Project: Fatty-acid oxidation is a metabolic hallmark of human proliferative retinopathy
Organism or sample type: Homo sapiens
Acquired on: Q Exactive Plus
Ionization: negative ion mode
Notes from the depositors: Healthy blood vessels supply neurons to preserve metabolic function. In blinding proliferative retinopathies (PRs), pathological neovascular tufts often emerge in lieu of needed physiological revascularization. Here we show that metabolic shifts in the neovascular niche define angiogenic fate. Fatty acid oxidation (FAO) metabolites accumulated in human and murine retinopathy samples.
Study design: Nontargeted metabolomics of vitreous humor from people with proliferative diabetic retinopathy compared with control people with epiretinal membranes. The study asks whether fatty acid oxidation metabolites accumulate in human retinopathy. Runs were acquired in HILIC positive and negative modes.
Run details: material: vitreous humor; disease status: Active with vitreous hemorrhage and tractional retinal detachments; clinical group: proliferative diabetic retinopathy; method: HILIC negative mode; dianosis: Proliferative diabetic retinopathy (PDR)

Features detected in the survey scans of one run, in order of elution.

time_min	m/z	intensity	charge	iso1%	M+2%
4.42	448.260	1.7e5	-	-	-
4.42	709.354	1.3e5	-	-	-
4.42	553.338	2.3e5	-	-	-
4.42	112.986	1.7e5	-	-	-
4.42	492.334	1.5e5	-	-	-
4.43	424.260	1.6e5	-	-	-
4.43	71.014	1.4e5	-	-	-
4.43	214.079	1.4e5	-	-	-
4.44	141.012	1.4e6	-	-	-
4.44	149.046	3.9e5	-	-	-
4.44	450.323	3.0e5	-	-	-
4.44	477.324	1.7e5	-	-	-
4.44	347.213	1.6e5	-	-	-
4.44	83.036	1.4e5	-	-	-
4.44	220.008	1.3e5	-	-	-
4.45	157.012	1.0e6	-	-	-
4.45	212.083	3.1e5	-	-	-
4.45	142.023	2.7e5	-	-	-
4.45	425.292	9.0e5	-	-	-
4.45	420.265	2.7e5	-	-	-
4.45	391.108	2.3e5	-	-	-
4.45	303.118	2.0e5	-	-	-
4.45	381.039	1.7e5	-	-	-
4.45	117.019	2.1e5	-	-	-
4.45	293.049	1.3e5	-	-	-
4.46	299.036	2.5e5	-	-	-
4.46	597.413	2.2e5	-	-	-
4.46	203.018	3.3e5	-	-	-
4.46	214.082	2.4e5	-	-	-
4.46	513.330	1.6e5	-	-	-
4.47	75.009	8.5e5	-	-	-
4.47	199.107	4.0e5	-	-	-
4.47	141.030	1.4e5	-	-	-
4.48	135.034	5.3e5	-	-	-
4.48	135.037	1.9e5	-	-	-
4.48	129.019	1.8e5	-	-	-
4.48	343.155	1.5e5	-	-	-
4.48	199.070	1.5e5	-	-	-
4.49	212.065	3.4e5	-	-	-
4.49	309.105	3.4e5	-	-	-
4.49	214.079	1.4e5	-	-	-
4.49	213.086	1.3e6	1	9	-
4.49	377.186	1.5e5	-	-	-
4.49	406.250	3.6e5	-	-	-
4.49	414.255	3.1e5	-	-	-
4.49	469.289	2.6e5	-	-	-
4.49	295.089	1.7e5	-	-	-
4.49	498.315	1.7e5	-	-	-
4.50	94.981	1.4e6	-	-	-
4.50	571.398	1.7e5	-	-	-
4.50	87.009	7.3e5	-	-	-
4.50	169.012	2.5e5	-	-	-
4.50	175.037	2.4e5	-	-	-
4.50	371.186	2.0e5	-	-	-
4.50	377.092	1.8e5	-	-	-
4.50	382.249	1.6e5	-	-	-
4.52	535.328	2.2e5	-	-	-
4.52	464.310	2.1e5	-	-	-
4.52	426.294	1.9e5	-	-	-
4.52	485.313	1.6e6	-	-	-
4.52	467.302	7.7e5	-	-	-
4.52	554.372	5.5e5	-	-	-
4.52	553.338	2.5e5	-	-	-
4.52	509.313	2.3e5	-	-	-
4.52	513.307	1.6e5	-	-	-
4.52	661.375	1.5e5	-	-	-
4.52	114.056	1.4e5	-	-	-
4.52	349.192	1.3e5	-	-	-
4.52	119.017	1.1e6	-	-	-
4.52	537.343	7.7e5	-	-	-
4.52	155.046	5.3e5	-	-	-
4.52	357.170	3.6e5	-	-	-
4.52	212.086	3.5e5	-	-	-
4.52	551.359	3.0e5	-	-	-
4.52	432.265	2.6e5	-	-	-
4.52	453.287	1.8e5	-	-	-
4.52	513.329	1.8e5	-	-	-
4.52	580.387	1.8e5	-	-	-
4.52	496.281	1.3e5	-	-	-
4.53	449.292	1.2e6	-	-	-
4.53	476.339	4.4e5	-	-	-
4.53	185.091	3.7e5	-	-	-
4.53	451.308	3.2e5	-	-	-
4.53	166.044	2.6e5	-	-	-
4.53	175.051	2.6e5	-	-	-
4.53	181.051	2.1e5	-	-	-
4.53	272.089	1.7e5	-	-	-
4.53	349.257	1.4e5	-	-	-
4.53	99.007	1.7e6	-	-	-
4.53	141.024	1.2e6	-	-	-
4.53	528.355	1.7e5	-	-	-
4.54	408.265	1.5e5	-	-	-
4.54	454.271	1.4e5	-	-	-
4.55	497.313	7.3e5	-	-	-
4.55	112.986	1.7e5	-	-	-
4.55	140.965	1.6e5	-	-	-
4.55	270.101	1.4e5	-	-	-
4.55	390.255	7.0e5	-	-	-
4.55	463.307	6.5e5	-	-	-
4.55	175.051	2.8e5	-	-	-
4.55	523.328	2.5e5	-	-	-
4.55	273.241	1.5e5	-	-	-
4.56	94.981	1.4e6	-	-	-
4.56	108.996	8.9e5	-	-	-
4.56	225.080	4.7e5	-	-	-
4.56	286.105	3.9e5	-	-	-
4.56	471.297	3.5e5	-	-	-
4.56	538.346	2.4e5	-	-	-
4.56	85.027	1.9e5	-	-	-
4.56	115.997	1.3e5	-	-	-
4.56	447.276	1.7e5	-	-	-
4.56	195.058	1.4e5	-	-	-
4.56	424.260	1.7e5	-	-	-
4.56	207.059	1.5e5	-	-	-
4.56	132.996	1.4e5	-	-	-
4.57	141.012	1.2e6	-	-	-
4.57	306.149	2.3e5	-	-	-
4.57	235.017	1.4e5	-	-	-
4.57	567.355	1.4e5	-	-	-
4.57	169.017	3.6e5	-	-	-
4.57	461.292	2.2e5	-	-	-
4.58	450.294	2.8e5	-	-	-
4.58	212.067	2.8e5	-	-	-
4.58	135.030	1.3e6	-	-	-
4.59	208.069	7.4e5	-	-	-
4.59	175.035	2.7e5	-	-	-
4.59	250.108	2.7e5	-	-	-
4.59	205.054	2.6e5	-	-	-
4.59	480.286	2.2e5	-	-	-
4.59	418.249	1.8e5	-	-	-
4.59	235.064	1.6e5	-	-	-
4.59	267.091	2.7e5	-	-	-
4.59	409.278	1.5e5	-	-	-
4.60	76.970	5.6e5	-	-	-
4.61	131.083	1.2e6	-	-	-
4.61	334.144	2.5e5	-	-	-
4.61	507.333	1.4e5	-	-	-
4.61	94.981	1.7e6	-	-	-
4.61	101.024	2.6e5	-	-	-
4.61	391.239	2.0e5	-	-	-
4.61	214.079	1.8e5	-	-	-
4.62	212.089	1.5e5	-	-	-
4.62	391.258	1.4e5	-	-	-
4.62	567.356	1.3e5	-	-	-
4.62	438.276	1.4e5	-	-	-
4.63	208.073	1.3e6	-	-	-
4.63	141.011	1.2e6	-	-	-
4.63	108.996	1.1e6	-	-	-
4.63	257.070	6.9e5	1	7	-
4.63	194.053	4.8e5	-	-	-
4.63	220.065	2.7e5	-	-	-
4.63	431.281	2.4e5	-	-	-
4.63	426.295	1.8e5	-	-	-
4.63	377.187	1.6e5	-	-	-
4.63	174.059	3.7e5	-	-	-
4.63	475.307	3.3e5	-	-	-
4.63	136.991	3.1e5	-	-	-
4.63	477.323	1.4e5	-	-	-
4.63	163.061	1.3e5	-	-	-
4.63	103.040	1.3e5	-	-	-
4.64	212.067	3.1e5	-	-	-
4.64	141.028	1.9e5	-	-	-
4.65	494.320	2.3e5	-	-	-
4.66	209.073	2.1e5	-	-	-
4.66	468.304	1.9e5	-	-	-
4.66	141.012	1.1e6	-	-	-
4.67	509.022	1.3e5	-	-	-
4.68	119.017	1.2e6	1	3	-
4.68	194.057	6.4e5	-	-	-
4.68	263.107	2.3e5	-	-	-
4.68	450.276	2.0e5	-	-	-
4.68	283.029	1.7e5	-	-	-
4.68	235.018	1.5e5	-	-	-
4.68	493.318	8.3e5	-	-	-
4.68	211.064	6.9e5	-	-	-
4.68	253.075	5.6e5	-	-	-
4.68	459.313	3.2e5	1	37	-
4.68	175.051	3.2e5	-	-	-
4.68	627.360	1.4e5	-	-	-
4.69	416.270	3.9e5	1	37	-
4.69	218.007	1.6e5	-	-	-
4.69	116.027	1.4e5	-	-	-
4.69	145.014	1.5e6	-	-	-
4.69	141.012	1.1e6	-	-	-
4.69	211.010	3.0e5	-	-	-
4.69	299.063	1.8e5	-	-	-
4.70	123.012	1.8e5	-	-	-
4.70	108.996	1.1e6	-	-	-
4.70	115.004	5.0e5	-	-	-
4.70	519.333	1.9e5	-	-	-
4.70	477.323	1.4e5	-	-	-
4.70	113.022	1.6e6	-	-	-
4.70	476.291	1.8e5	-	-	-
4.70	272.089	1.7e5	-	-	-
4.71	83.036	1.3e5	-	-	-
4.71	309.083	1.3e5	-	-	-
4.72	200.989	1.0e6	-	-	-
4.72	202.054	2.1e5	-	-	-
4.72	177.047	3.7e5	-	-	-
4.72	142.998	1.4e5	-	-	-
4.72	195.058	1.4e5	-	-	-
4.73	175.051	3.5e5	-	-	-
4.73	291.102	2.1e5	-	-	-
4.73	71.014	2.0e5	-	-	-
4.73	233.046	1.5e5	-	-	-
4.74	116.037	1.8e5	-	-	-
4.74	155.002	1.1e6	-	-	-
4.74	181.037	3.1e5	-	-	-
4.74	267.036	2.2e5	-	-	-
4.75	108.996	1.4e6	-	-	-
4.75	129.056	7.6e5	-	-	-
4.75	71.014	4.9e5	-	-	-
4.75	212.086	3.4e5	-	-	-
4.75	301.096	2.1e5	-	-	-
4.75	246.995	1.9e5	-	-	-
4.75	175.061	1.8e5	-	-	-
4.75	246.940	1.8e5	-	-	-
4.75	194.979	1.4e5	-	-	-
4.75	249.038	1.3e5	-	-	-
4.75	232.925	5.1e5	-	-	-
4.75	247.041	3.3e5	-	-	-
4.76	255.233	3.8e5	1	25	-
4.76	85.029	2.6e5	-	-	-
4.76	191.020	3.0e5	-	-	-
4.76	157.123	2.8e5	-	-	-
4.76	132.996	2.0e5	-	-	-
4.76	410.988	1.6e5	-	-	-
4.76	131.035	1.3e5	-	-	-
4.77	188.969	1.5e6	-	-	-
4.77	76.970	1.0e6	-	-	-
4.77	129.019	8.0e5	-	-	-
4.77	101.024	4.9e5	-	-	-
4.77	253.002	4.4e5	-	-	-
4.77	255.016	3.9e5	-	-	-
4.77	122.022	3.6e5	-	-	-
4.77	328.985	2.8e5	-	-	-
4.77	198.990	2.1e5	-	-	-
4.77	105.019	2.0e5	-	-	-
4.77	287.052	1.9e5	-	-	-
4.77	111.020	1.8e5	-	-	-
4.77	351.057	1.6e5	-	-	-
4.77	119.035	1.5e5	-	-	-
4.77	246.981	5.9e5	-	-	-
4.77	78.966	5.5e5	-	-	-
4.77	97.976	3.3e5	-	-	-
4.77	204.971	2.9e5	-	-	-
4.77	95.980	1.9e5	-	-	-
4.77	286.974	1.7e5	-	-	-
4.77	117.008	1.3e5	-	-	-
4.77	156.997	8.7e5	-	-	-
4.77	110.992	5.2e5	-	-	-
4.77	85.029	4.4e5	-	-	-
4.77	156.943	3.0e5	-	-	-
4.77	190.965	2.8e5	-	-	-
4.77	155.947	2.4e5	-	-	-
4.77	100.969	2.3e5	-	-	-
4.77	234.992	2.1e5	-	-	-
4.77	178.945	2.1e5	-	-	-
4.77	83.014	1.8e5	-	-	-
4.77	177.949	1.5e5	-	-	-
4.77	103.004	1.3e5	-	-	-
4.78	175.953	4.5e5	-	-	-
4.78	287.043	4.1e5	-	-	-
4.78	99.971	2.0e5	-	-	-
4.78	158.993	1.3e5	-	-	-
4.78	189.969	1.6e5	-	-	-
4.79	101.024	4.3e5	-	-	-
4.79	146.898	1.3e5	-	-	-
4.79	142.999	7.8e5	-	-	-
4.79	116.007	6.3e5	-	-	-
4.79	227.076	1.3e5	-	-	-
4.80	129.019	1.0e6	-	-	-
4.80	369.086	4.5e5	1	13	-
4.80	111.009	2.8e5	-	-	-
4.80	175.031	1.4e6	-	-	-
4.80	85.029	3.1e5	-	-	-
4.81	151.026	2.2e5	-	-	-
4.81	175.060	2.2e5	-	-	-
4.81	73.029	2.0e5	-	-	-
4.82	112.988	5.3e5	-	-	-
4.82	175.060	2.5e5	-	-	-
4.83	155.002	1.3e6	-	-	-
4.83	277.028	2.1e5	-	-	-
4.83	90.028	1.7e5	-	-	-
4.83	391.238	1.5e5	-	-	-
4.83	317.021	1.5e5	-	-	-
4.84	113.022	1.5e6	-	-	-
4.84	199.171	1.6e5	-	-	-
4.84	201.989	1.5e5	-	-	-
4.84	214.079	2.3e5	-	-	-
4.84	123.012	1.7e5	-	-	-
4.84	365.110	1.7e5	-	-	-
4.84	383.102	1.3e5	-	-	-
4.84	233.030	1.3e5	-	-	-
4.84	141.011	1.1e6	-	-	-
4.84	174.017	7.1e5	-	-	-
4.84	102.020	5.9e5	-	-	-
4.84	142.999	5.5e5	-	-	-
4.84	141.028	1.9e5	-	-	-
4.84	450.294	1.5e5	-	-	-
4.84	212.061	1.4e5	-	-	-
4.85	461.292	1.3e5	-	-	-
4.85	212.083	3.3e5	-	-	-
4.86	192.070	4.0e5	-	-	-
4.86	197.007	3.9e5	-	-	-
4.86	175.051	3.3e5	-	-	-
4.86	339.031	2.4e5	-	-	-
4.86	279.010	2.2e5	-	-	-
4.86	178.033	2.1e5	-	-	-
4.87	119.017	1.1e6	-	-	-
4.87	160.912	1.1e6	-	-	-
4.87	121.030	2.0e5	-	-	-
4.87	190.036	1.3e6	-	-	-
4.87	154.947	1.3e6	-	-	-
4.87	257.028	1.1e6	1	10	-
4.87	361.013	5.7e5	-	-	-
4.87	85.029	3.3e5	-	-	-
4.87	111.009	2.9e5	-	-	-
4.87	283.264	2.0e5	-	-	-
4.87	291.007	2.0e5	-	-	-
4.87	286.046	1.3e5	-	-	-
4.88	158.912	1.1e6	-	-	-
4.88	494.302	6.8e5	1	32	-
4.88	147.030	4.7e5	-	-	-
4.88	205.036	2.8e5	-	-	-
4.88	209.004	1.8e5	-	-	-
4.88	443.016	1.6e5	-	-	-
4.88	175.017	1.5e6	-	-	-
4.88	222.998	3.1e5	-	-	-
4.88	183.188	1.7e5	-	-	-
4.88	482.302	1.5e5	-	-	-
4.88	523.328	1.5e5	-	-	-
4.88	293.789	2.0e5	-	-	-
4.88	223.004	1.4e5	-	-	-
4.89	451.307	1.7e5	-	-	-
4.90	175.018	1.4e6	-	-	-
4.90	175.019	9.8e5	-	-	-
4.90	175.060	2.4e5	-	-	-
4.91	129.019	6.6e5	-	-	-
4.91	435.276	2.0e5	-	-	-
4.92	141.011	9.1e5	-	-	-
4.92	76.970	8.1e5	-	-	-
4.92	225.080	4.5e5	-	-	-
4.92	299.117	3.5e5	-	-	-
4.92	175.060	2.4e5	-	-	-
4.92	497.313	2.2e5	-	-	-
4.92	635.361	2.0e5	-	-	-
4.92	171.028	1.6e5	-	-	-
4.93	468.286	6.3e5	-	-	-
4.93	390.255	4.8e5	-	-	-
4.93	467.302	3.7e5	-	-	-
4.93	211.010	2.8e5	-	-	-
4.93	519.334	2.0e5	-	-	-
4.93	432.265	1.7e5	-	-	-
4.93	493.318	5.9e5	1	26	-
4.93	449.292	4.8e5	-	-	-
4.93	299.063	2.5e5	-	-	-
4.93	463.307	2.4e5	-	-	-
4.93	276.943	1.3e5	-	-	-
4.94	119.017	1.1e6	-	-	-
4.94	526.347	1.3e5	-	-	-
4.94	378.173	1.3e5	-	-	-
4.94	141.029	2.0e5	-	-	-
4.94	120.415	1.8e5	-	-	-
4.94	167.395	1.4e5	-	-	-
4.95	215.074	3.3e5	-	-	-
4.95	90.986	2.5e5	-	-	-
4.95	116.037	2.0e5	-	-	-
4.95	391.239	1.8e5	-	-	-
4.95	108.996	1.4e6	-	-	-
4.95	407.281	1.4e6	-	-	-
4.95	257.046	5.3e5	-	-	-
4.95	169.018	3.1e5	-	-	-
4.95	492.286	2.4e5	-	-	-
4.95	235.064	1.7e5	-	-	-
4.95	278.154	1.5e5	-	-	-
4.96	200.989	1.2e6	-	-	-
4.96	141.012	8.3e5	-	-	-
4.96	129.019	4.3e5	-	-	-
4.96	212.086	3.5e5	-	-	-
4.96	364.239	3.0e5	-	-	-
4.96	475.307	2.1e5	-	-	-
4.96	233.046	1.8e5	-	-	-
4.96	481.318	1.7e5	-	-	-
4.96	289.073	1.4e5	-	-	-
4.96	257.070	4.3e5	-	-	-
4.96	416.270	4.3e5	-	-	-
4.96	365.223	3.3e5	-	-	-
4.96	141.003	1.8e5	-	-	-
4.96	83.036	1.4e5	-	-	-
4.97	408.284	3.0e5	-	-	-
4.97	267.091	2.4e5	-	-	-
4.97	208.073	1.3e6	-	-	-
4.97	537.343	5.7e5	1	27	-
4.97	175.019	4.5e5	-	-	-
4.97	525.343	3.7e5	-	-	-
4.97	286.105	3.2e5	1	23	-
4.97	691.388	2.4e5	-	-	-
4.97	291.102	2.2e5	-	-	-
4.97	599.381	2.1e5	-	-	-
